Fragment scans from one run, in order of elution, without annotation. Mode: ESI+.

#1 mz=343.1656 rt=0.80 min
<peaks>
275.9620  7%
172.0326  12%
171.1029  8%
165.0815  7%
164.0781  20%
163.0748  100%
153.0941  7%
150.0540  8%
149.0959  9%
123.0416  7%
114.9827  7%
106.0358  7%
105.0333  41%
97.9662  7%
</peaks>

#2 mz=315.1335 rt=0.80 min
<peaks>
313.2076  6%
282.2664  5%
271.9932  5%
227.8799  6%
209.0903  5%
151.0639  5%
150.0629  13%
149.0597  100%
107.0445  5%
105.0339  17%
</peaks>

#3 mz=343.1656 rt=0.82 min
<peaks>
326.0136  8%
311.2296  4%
177.1606  4%
165.0814  6%
164.0777  15%
163.0750  100%
149.0619  5%
105.0330  43%
</peaks>

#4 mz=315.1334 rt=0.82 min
<peaks>
313.2885  7%
300.1369  7%
254.0197  7%
253.1111  6%
217.0506  7%
183.1151  6%
177.0970  9%
174.0123  5%
162.0631  6%
150.0640  24%
149.0590  100%
105.0331  11%
95.0870  7%
</peaks>

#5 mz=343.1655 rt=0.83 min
<peaks>
323.2338  4%
305.1564  4%
285.2739  4%
280.9951  4%
275.9322  5%
183.1390  4%
183.1007  3%
165.0865  7%
164.0770  12%
163.0755  100%
143.0170  4%
123.0415  4%
107.0198  4%
106.0357  6%
105.0339  30%
</peaks>

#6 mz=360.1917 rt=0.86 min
<peaks>
341.2326  3%
337.1753  4%
327.1995  3%
313.1372  3%
312.9262  4%
298.8784  4%
280.1127  4%
236.0708  4%
221.1265  4%
221.0674  3%
207.1399  3%
164.0781  25%
163.0752  100%
106.0343  10%
105.0329  35%
105.0055  4%
91.0535  3%
</peaks>

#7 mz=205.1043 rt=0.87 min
<peaks>
189.1161  7%
189.0760  22%
188.0711  100%
182.9524  7%
170.0603  13%
159.0915  11%
152.0847  9%
146.0583  13%
145.9270  10%
144.0805  11%
143.0735  10%
142.0616  7%
132.0845  12%
130.0640  11%
123.0790  6%
118.9411  8%
118.0662  10%
117.8637  7%
117.0569  7%
115.0584  12%
105.0329  14%
100.9882  7%
</peaks>

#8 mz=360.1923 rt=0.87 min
<peaks>
335.2140  4%
330.1913  4%
321.9769  4%
313.2040  3%
300.2755  4%
288.0107  4%
271.1576  4%
271.0234  4%
265.2511  5%
194.9098  4%
177.0733  4%
164.0787  15%
163.0754  100%
162.8868  4%
150.1368  4%
150.0588  4%
106.0381  9%
105.0335  50%
</peaks>

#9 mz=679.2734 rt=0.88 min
<peaks>
549.0212  5%
506.0406  6%
367.1460  5%
366.1377  26%
365.1344  100%
338.1047  16%
337.1060  66%
316.1243  5%
272.8200  6%
197.1340  6%
169.0234  7%
</peaks>

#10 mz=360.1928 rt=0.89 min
<peaks>
358.2120  3%
345.1331  4%
328.1676  3%
318.2063  3%
313.2040  3%
301.1305  3%
299.8588  3%
298.9608  3%
289.1658  3%
250.0867  3%
219.9691  3%
164.1020  3%
164.0780  17%
163.0758  100%
105.0335  28%
</peaks>

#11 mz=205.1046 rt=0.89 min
<peaks>
200.1322  6%
189.0748  16%
188.0706  100%
187.0547  7%
185.0479  6%
171.0638  7%
169.9008  8%
163.9375  8%
158.1112  7%
146.0602  24%
144.0804  16%
144.0007  7%
143.0768  10%
142.0690  8%
130.0657  27%
119.0843  7%
118.0647  7%
117.0564  15%
115.0538  16%
106.0410  6%
91.0516  7%
81.0216  6%
</peaks>

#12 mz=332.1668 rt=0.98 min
<peaks>
330.2165  4%
286.0502  4%
273.9936  4%
201.1291  4%
167.0748  5%
150.0634  11%
149.0608  100%
148.0102  4%
137.0600  5%
105.0331  26%
</peaks>

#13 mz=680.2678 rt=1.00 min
<peaks>
640.0358  5%
526.2894  5%
522.2742  3%
478.1467  4%
426.2572  3%
423.2332  4%
422.1336  4%
411.1198  4%
367.1391  7%
366.1390  31%
365.1337  100%
340.1057  6%
339.1131  5%
338.1086  17%
337.6827  3%
337.1032  69%
319.9037  3%
</peaks>

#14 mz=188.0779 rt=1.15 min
<peaks>
184.1131  7%
170.0581  29%
163.9420  7%
162.0048  7%
161.0471  7%
149.9649  6%
147.0637  10%
146.0583  100%
145.0835  8%
144.0797  24%
143.0695  11%
142.0603  7%
141.0857  7%
137.0460  7%
119.9730  7%
118.0634  9%
117.0620  8%
116.0596  9%
115.0525  10%
110.9759  6%
95.0880  7%
91.0553  7%
</peaks>

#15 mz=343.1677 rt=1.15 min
<peaks>
341.0817  5%
327.2064  6%
317.1996  6%
302.1559  6%
273.1385  5%
240.0432  6%
171.0923  6%
164.0763  32%
163.0758  100%
163.0491  7%
111.0911  6%
110.9738  6%
106.0367  5%
105.0330  55%
</peaks>

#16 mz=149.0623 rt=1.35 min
<peaks>
149.0584  100%
139.9590  5%
138.0416  4%
128.9529  5%
126.9715  3%
125.0965  5%
124.0137  5%
117.0190  6%
105.0644  5%
105.0350  19%
88.9653  6%
</peaks>

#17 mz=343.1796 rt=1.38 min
<peaks>
327.0265  6%
246.1530  5%
245.0064  7%
239.1322  5%
227.8556  5%
190.0686  7%
185.0748  5%
183.0974  5%
182.0819  5%
164.0792  13%
163.0753  100%
106.0367  6%
105.0342  38%
</peaks>

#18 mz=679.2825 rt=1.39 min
<peaks>
603.8043  7%
567.1692  6%
518.9261  6%
518.5321  6%
505.1326  7%
455.0597  6%
368.1435  6%
367.1132  6%
366.1361  20%
365.1366  100%
364.8690  6%
363.6851  6%
338.1065  15%
337.1039  40%
335.8729  5%
260.8846  6%
105.0339  5%
</peaks>

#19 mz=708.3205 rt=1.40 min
<peaks>
637.4628  10%
537.0580  9%
488.9892  11%
455.3184  8%
421.1536  9%
400.9478  7%
367.1390  5%
366.1396  6%
365.1358  100%
149.0594  11%
</peaks>

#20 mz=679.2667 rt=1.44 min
<peaks>
651.5659  7%
591.1353  8%
425.0268  6%
413.0532  8%
367.1401  7%
366.1405  36%
365.1349  100%
353.1910  6%
343.9852  5%
338.1042  14%
337.1021  81%
328.9676  7%
120.0779  7%
</peaks>

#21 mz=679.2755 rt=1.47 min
<peaks>
659.5322  5%
588.0981  6%
586.1855  6%
504.6680  7%
451.9561  6%
441.2128  6%
388.3720  6%
367.1433  17%
366.3414  4%
366.1348  24%
365.1340  100%
338.1068  22%
337.1064  42%
322.1443  6%
197.8631  7%
194.8764  5%
163.0745  6%
105.0339  12%
</peaks>

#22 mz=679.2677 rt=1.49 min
<peaks>
583.9877  4%
549.6032  5%
518.1067  4%
516.3387  4%
419.9997  4%
367.1416  2%
366.1363  17%
365.1345  100%
340.1460  4%
338.1060  19%
337.1750  5%
337.1034  52%
322.8441  4%
243.0900  4%
105.0339  4%
</peaks>

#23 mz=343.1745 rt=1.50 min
<peaks>
341.1866  3%
331.2179  3%
315.1562  5%
309.1949  3%
300.2939  3%
281.9857  3%
239.2337  3%
227.1060  4%
219.2088  3%
195.0602  4%
183.0960  6%
171.1027  3%
165.0782  3%
164.0782  12%
163.0759  100%
149.0594  3%
143.1049  3%
139.9803  3%
106.0393  3%
105.0333  25%
104.9361  4%
96.9945  3%
</peaks>

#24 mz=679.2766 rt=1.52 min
<peaks>
609.1118  4%
591.0575  4%
517.0347  5%
515.9231  4%
501.0878  4%
437.0755  4%
367.1411  4%
366.1358  21%
365.1348  100%
340.1161  3%
339.1043  4%
338.1085  16%
337.1038  49%
312.1982  3%
284.9951  5%
261.1095  5%
208.0822  5%
175.0576  3%
164.0764  3%
130.0729  5%
</peaks>

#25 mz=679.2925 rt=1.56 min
<peaks>
677.2760  3%
649.5979  3%
636.4794  3%
588.7879  4%
523.5834  4%
510.2262  3%
501.1813  3%
479.7216  3%
435.9373  3%
425.2438  3%
404.2030  3%
368.1272  3%
367.1415  5%
366.1378  29%
365.1355  100%
339.1055  4%
338.1060  17%
337.1057  42%
333.0731  3%
314.0559  3%
261.1095  3%
243.0991  3%
</peaks>

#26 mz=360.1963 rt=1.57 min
<peaks>
335.2137  5%
326.6779  6%
324.2353  5%
255.0917  5%
232.0766  6%
164.0801  19%
163.0757  100%
137.0064  5%
116.0489  5%
105.0341  37%
</peaks>

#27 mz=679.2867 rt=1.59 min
<peaks>
515.5257  5%
495.4469  6%
397.2142  7%
367.1438  12%
366.1399  28%
365.9521  6%
365.1357  100%
338.1067  17%
337.1054  41%
333.1601  6%
248.0000  6%
197.0110  6%
</peaks>

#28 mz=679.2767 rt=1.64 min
<peaks>
677.3173  7%
655.7082  7%
636.8054  7%
636.4943  7%
578.5806  8%
515.5348  9%
468.5178  7%
467.2147  7%
458.0887  8%
423.2330  8%
377.9151  7%
371.0934  7%
366.1387  31%
365.3591  9%
365.1370  100%
349.9884  7%
338.1070  17%
337.1053  74%
243.0900  8%
164.0840  8%
149.0618  7%
93.0544  7%
</peaks>

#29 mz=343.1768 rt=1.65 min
<peaks>
341.0633  4%
305.1607  4%
278.0530  4%
277.0924  3%
273.0628  4%
264.0832  3%
258.0694  3%
243.0838  4%
223.1371  4%
219.0645  4%
197.1254  3%
169.1292  4%
164.0775  15%
163.0758  100%
155.1104  4%
106.0366  4%
105.0336  25%
</peaks>

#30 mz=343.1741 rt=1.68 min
<peaks>
336.1243  5%
325.2671  5%
294.0921  5%
276.0542  7%
271.0559  5%
259.8580  5%
245.8910  5%
225.1476  5%
180.0780  5%
171.1001  6%
165.0762  5%
164.0805  14%
163.0758  100%
106.0388  5%
105.0327  52%
</peaks>

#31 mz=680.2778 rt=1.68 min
<peaks>
637.3323  7%
539.0872  8%
539.0134  9%
405.1509  9%
393.9439  8%
383.1004  8%
382.1087  8%
367.1469  7%
366.1400  46%
365.1340  100%
363.1620  7%
340.1157  6%
338.1114  20%
337.1057  49%
335.8000  8%
332.1991  6%
313.0243  9%
303.0135  10%
287.0159  7%
243.1148  7%
199.0871  7%
105.0339  7%
</peaks>

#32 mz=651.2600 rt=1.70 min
<peaks>
612.9206  6%
566.4210  4%
565.9672  6%
470.8878  7%
409.1346  7%
403.0286  6%
399.0907  6%
365.1313  11%
362.1284  6%
341.3608  7%
338.1049  40%
338.0261  7%
337.1036  100%
310.0380  6%
233.0240  8%
223.0047  6%
206.0395  6%
181.0527  7%
105.0359  6%
</peaks>

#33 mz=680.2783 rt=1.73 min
<peaks>
608.1797  10%
598.1453  10%
441.1417  9%
419.9589  10%
415.4768  10%
387.0878  9%
367.1397  5%
366.1410  16%
365.1345  100%
338.1058  25%
337.1053  98%
321.9301  10%
308.0770  9%
301.0405  10%
267.0575  8%
163.0795  10%
121.0274  10%
</peaks>

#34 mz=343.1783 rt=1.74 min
<peaks>
286.1575  7%
270.0976  6%
261.1415  6%
247.0896  8%
209.0757  5%
195.0901  5%
185.0856  6%
165.0884  5%
164.0767  17%
163.1252  5%
163.0760  100%
161.8176  5%
153.0546  9%
123.0414  6%
111.8468  7%
106.0429  7%
105.0332  36%
</peaks>

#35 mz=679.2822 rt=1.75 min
<peaks>
640.9612  8%
591.0139  7%
374.9794  7%
367.1313  6%
366.1394  21%
365.1348  100%
363.0445  5%
339.1070  4%
338.1084  10%
337.1042  74%
337.0252  7%
298.8608  6%
164.0738  6%
</peaks>

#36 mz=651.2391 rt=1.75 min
<peaks>
611.6315  6%
503.1192  8%
474.9476  7%
472.9998  8%
423.1266  8%
365.1264  6%
349.0516  7%
339.1064  11%
338.1097  17%
337.2041  8%
337.1623  7%
337.1048  100%
309.1563  8%
307.1076  6%
240.0400  8%
105.0339  8%
</peaks>

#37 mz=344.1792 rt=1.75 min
<peaks>
329.0250  5%
325.1451  5%
322.2726  5%
299.1049  4%
299.0533  6%
280.0691  5%
267.0608  6%
263.1373  5%
257.0961  5%
185.0771  4%
165.0838  6%
164.0792  20%
163.0755  100%
163.0059  5%
133.1062  5%
109.0615  5%
106.0359  9%
105.0340  33%
</peaks>

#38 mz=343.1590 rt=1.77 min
<peaks>
341.2801  6%
332.0688  4%
325.2457  5%
305.1736  5%
295.9910  4%
278.1029  4%
209.0643  5%
188.9219  4%
181.0479  5%
171.0999  4%
165.0814  6%
164.0798  28%
163.0759  100%
162.8314  3%
117.0018  5%
106.0386  3%
105.0339  31%
</peaks>

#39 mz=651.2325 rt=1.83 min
<peaks>
639.6833  6%
610.4421  6%
603.2775  5%
450.0222  7%
426.7168  11%
367.2159  8%
365.1349  9%
340.1165  10%
339.1069  11%
338.1056  20%
337.1042  100%
329.8802  7%
308.1154  6%
261.1126  6%
222.0615  6%
191.0099  7%
178.9964  10%
164.9893  6%
158.9045  7%
113.9806  9%
105.0318  6%
</peaks>

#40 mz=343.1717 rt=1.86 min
<peaks>
341.2947  6%
323.1657  8%
322.0801  6%
315.0397  6%
306.2408  7%
305.1250  9%
279.9660  8%
257.0261  8%
251.0937  7%
239.0923  8%
237.9929  7%
219.1264  7%
201.0726  7%
176.0428  6%
171.1027  7%
165.0533  6%
164.0790  20%
163.0737  100%
159.0776  8%
114.0889  6%
106.0360  9%
105.0344  51%
</peaks>

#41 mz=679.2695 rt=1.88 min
<peaks>
605.5695  7%
585.1512  6%
398.0033  5%
368.1332  4%
367.2885  6%
367.1524  12%
366.1388  28%
365.1355  100%
365.0439  5%
354.6946  6%
338.1075  13%
337.1034  60%
291.6797  6%
221.1087  7%
197.0139  6%
192.0612  5%
</peaks>

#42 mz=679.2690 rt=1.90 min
<peaks>
552.1511  7%
483.0981  6%
444.0949  5%
426.0888  5%
374.9641  5%
367.1364  11%
366.1405  29%
365.1345  100%
338.1060  18%
337.1039  88%
313.0806  7%
298.9881  5%
275.1630  7%
264.9984  7%
261.1062  6%
205.0874  6%
149.0594  6%
</peaks>

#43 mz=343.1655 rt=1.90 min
<peaks>
341.2175  3%
323.2693  3%
310.1710  3%
301.0475  4%
298.0125  5%
290.1062  4%
259.2014  4%
257.0356  4%
248.0313  4%
246.1436  4%
229.1148  4%
214.0148  3%
213.0648  4%
179.1427  5%
165.0831  4%
164.0786  13%
163.0755  100%
143.0003  3%
140.0461  3%
106.0374  10%
105.0326  38%
94.0062  4%
</peaks>

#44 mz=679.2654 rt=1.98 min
<peaks>
676.9913  6%
613.3488  8%
565.0546  5%
545.1515  6%
512.7891  5%
383.0303  5%
377.1424  5%
367.1461  7%
366.1373  41%
365.1345  100%
365.0930  5%
339.1126  6%
338.1067  13%
337.1052  60%
322.1335  6%
281.1448  6%
261.1182  4%
238.0480  6%
176.1087  5%
</peaks>

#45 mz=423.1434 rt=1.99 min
<peaks>
400.6771  5%
387.1231  5%
375.2133  12%
335.1190  5%
334.0934  5%
308.1364  5%
295.2081  7%
292.0903  16%
291.0861  100%
281.9722  5%
226.1078  5%
225.1237  5%
223.0926  11%
201.0726  5%
165.0553  15%
147.0454  13%
140.0446  5%
139.1323  5%
139.0393  48%
123.0431  14%
111.0444  9%
106.0368  5%
</peaks>

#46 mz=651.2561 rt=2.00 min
<peaks>
632.3778  7%
461.0125  7%
446.9360  7%
419.1852  8%
415.0474  7%
371.0397  7%
366.1436  8%
359.0965  7%
342.9127  6%
339.1069  11%
338.1092  27%
337.1039  100%
331.1548  7%
324.9373  6%
292.1042  7%
277.0362  7%
269.0237  5%
264.1252  6%
256.9305  6%
233.0777  6%
222.0201  6%
137.0576  5%
</peaks>

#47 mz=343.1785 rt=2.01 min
<peaks>
341.2755  6%
337.7119  6%
337.6571  7%
330.1874  7%
327.2020  10%
309.1704  7%
302.0902  5%
269.0791  5%
268.0723  7%
265.0275  6%
239.1814  6%
207.0882  7%
206.0738  6%
201.1318  6%
171.0992  14%
168.9974  6%
164.0791  16%
163.0757  100%
139.0409  6%
124.0536  6%
123.0427  5%
105.0331  57%
</peaks>

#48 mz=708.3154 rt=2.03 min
<peaks>
706.0332  8%
532.1620  9%
483.1505  8%
465.0084  11%
395.0576  8%
387.1114  10%
387.0840  8%
377.0923  9%
367.1398  14%
366.1388  28%
365.1346  100%
362.9726  8%
361.8824  8%
342.0701  9%
338.1248  10%
291.0857  7%
279.1714  9%
263.1277  7%
258.1110  11%
215.0224  8%
151.0369  8%
136.0817  12%
</peaks>

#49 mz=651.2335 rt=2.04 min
<peaks>
567.0698  5%
505.0745  4%
464.1727  6%
459.4046  4%
419.0793  5%
366.1348  4%
339.1078  13%
338.1073  20%
337.1640  5%
337.1047  100%
335.2137  4%
335.1372  5%
288.2433  4%
271.0821  5%
261.1123  4%
253.9815  4%
249.0657  5%
239.1199  4%
195.0096  4%
190.9935  4%
99.0950  5%
</peaks>

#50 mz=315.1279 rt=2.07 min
<peaks>
313.1580  8%
298.1944  5%
270.0355  6%
263.0917  5%
245.0842  8%
237.0889  6%
227.0969  6%
210.0796  5%
203.0934  8%
166.0905  5%
150.0624  14%
149.0591  100%
129.9664  7%
129.0974  6%
123.0745  5%
106.0364  4%
105.0332  30%
102.0880  6%
</peaks>

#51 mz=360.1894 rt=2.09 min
<peaks>
358.1815  4%
358.1364  4%
356.4415  5%
344.1693  5%
343.1552  21%
334.2351  4%
326.1282  6%
310.0869  6%
286.1576  4%
282.0123  5%
259.0317  5%
232.0311  5%
185.0775  6%
182.0470  5%
164.0764  8%
163.0755  100%
151.0760  4%
150.9709  5%
106.0371  4%
105.0332  40%
</peaks>

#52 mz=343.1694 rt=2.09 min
<peaks>
341.2635  5%
327.1991  7%
326.1821  6%
316.1275  6%
314.2108  6%
283.2557  5%
264.1607  6%
261.1608  7%
240.1478  10%
223.0611  5%
193.0496  5%
181.0491  6%
177.1657  6%
171.0992  6%
164.0768  19%
163.0754  100%
141.0573  5%
139.0338  5%
132.0988  5%
127.8894  6%
106.0408  6%
105.0332  70%
</peaks>

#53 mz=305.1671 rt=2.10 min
<peaks>
289.1384  20%
288.1048  21%
287.0697  23%
285.8011  22%
285.2722  22%
282.1758  20%
265.0889  20%
263.0889  20%
262.1449  19%
258.1077  18%
249.0374  19%
247.2271  21%
233.1257  19%
233.0104  21%
211.0756  30%
181.9692  18%
181.0611  19%
180.1687  17%
177.0545  20%
138.0618  21%
137.0599  100%
122.0331  68%
</peaks>

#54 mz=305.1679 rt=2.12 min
<peaks>
300.1649  9%
288.2500  9%
285.1241  13%
281.1015  9%
266.1389  9%
257.2715  9%
255.1552  8%
249.0406  11%
242.1980  9%
241.0700  11%
219.0262  9%
215.0224  9%
158.1186  9%
157.1276  8%
138.0647  9%
137.0591  100%
129.1073  8%
128.9890  11%
122.0364  19%
118.0709  8%
109.0677  9%
105.0318  9%
</peaks>

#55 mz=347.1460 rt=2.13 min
<peaks>
332.1810  7%
328.2177  10%
312.1841  7%
277.0428  7%
272.0355  7%
269.0693  8%
254.0924  6%
249.0970  7%
195.0873  6%
193.0488  12%
186.0832  18%
185.0808  100%
155.0336  7%
154.0627  9%
153.0553  32%
146.0718  7%
140.0390  7%
125.0623  13%
123.0414  7%
111.0441  6%
110.0385  6%
94.0390  6%
</peaks>

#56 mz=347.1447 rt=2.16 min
<peaks>
292.1824  4%
258.9901  3%
235.1336  5%
231.0872  3%
200.1421  3%
187.0905  4%
187.0627  4%
186.1203  3%
186.0841  12%
185.0807  100%
184.0708  3%
171.0584  3%
170.0592  5%
164.0789  4%
163.0752  6%
154.0609  9%
153.0554  14%
125.0598  13%
111.0439  5%
110.0352  8%
105.0359  3%
90.8808  4%
</peaks>

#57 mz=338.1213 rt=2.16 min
<peaks>
336.1826  88%
316.0815  73%
313.0278  96%
290.0249  73%
277.0494  96%
261.1512  85%
257.2620  77%
250.0425  92%
243.0962  77%
233.1227  88%
221.0406  85%
210.9919  92%
209.0268  73%
193.0819  85%
171.0974  92%
108.0547  100%
</peaks>

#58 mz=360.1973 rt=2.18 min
<peaks>
358.2906  6%
358.1251  6%
340.1642  7%
325.1881  7%
324.1349  5%
318.0073  6%
257.1025  6%
220.1015  6%
219.1145  6%
208.0965  5%
207.9875  6%
204.0636  5%
191.0732  6%
181.0484  19%
167.0655  5%
164.0787  6%
163.0747  100%
154.0573  7%
152.0624  6%
107.0402  6%
106.0326  6%
105.0329  37%
</peaks>

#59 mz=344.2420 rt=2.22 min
<peaks>
342.2556  6%
327.1962  10%
307.1286  6%
301.1550  7%
300.8578  7%
230.1241  6%
214.1255  13%
211.9344  7%
201.1234  6%
198.0701  7%
187.1104  12%
185.0798  20%
181.0588  8%
178.1117  7%
164.0786  20%
163.0761  100%
153.0632  6%
151.0356  6%
133.0903  6%
132.0989  7%
105.0334  30%
93.0468  8%
</peaks>

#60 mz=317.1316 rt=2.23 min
<peaks>
281.1006  10%
264.0928  7%
263.0887  6%
259.1213  5%
251.0898  6%
227.0893  15%
223.1205  5%
210.0808  7%
209.0798  21%
197.0792  24%
195.0583  8%
194.0605  19%
187.1050  6%
185.0835  11%
181.0852  7%
179.0309  6%
167.0710  9%
151.0711  9%
150.0631  18%
149.0598  100%
106.0381  7%
105.0331  31%
</peaks>

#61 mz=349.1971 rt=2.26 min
<peaks>
332.2027  32%
311.1908  33%
291.0212  33%
289.0844  36%
247.0209  35%
219.0851  31%
211.0884  39%
211.0690  32%
199.0731  36%
188.1117  31%
187.1035  43%
185.0835  100%
181.0592  31%
171.1157  33%
170.0562  32%
169.0569  33%
153.0529  60%
147.0816  31%
132.1012  33%
125.0609  31%
108.0485  33%
105.0339  32%
</peaks>

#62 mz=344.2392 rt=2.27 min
<peaks>
342.1989  6%
327.2016  27%
302.0695  6%
283.1725  6%
277.0760  6%
275.1169  6%
236.1165  6%
235.2069  5%
228.0568  5%
211.0411  8%
187.1036  7%
181.0507  9%
177.1118  8%
176.9700  6%
166.1022  6%
164.0769  22%
163.0753  100%
140.0932  5%
133.0855  28%
127.0410  5%
105.0328  34%
97.0258  6%
</peaks>

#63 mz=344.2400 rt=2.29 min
<peaks>
328.2032  9%
327.2015  66%
289.0946  4%
274.0889  4%
257.1664  4%
255.2347  4%
247.1219  7%
239.1506  6%
221.1390  5%
215.0953  4%
211.1161  4%
179.1188  4%
178.1207  6%
177.1113  21%
167.0696  4%
165.0857  8%
164.0784  12%
163.0750  100%
163.0339  4%
133.0853  39%
121.0471  4%
105.0331  32%
</peaks>

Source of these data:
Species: Homo sapiens
MS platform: maXis
Run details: material: skin swab
Project: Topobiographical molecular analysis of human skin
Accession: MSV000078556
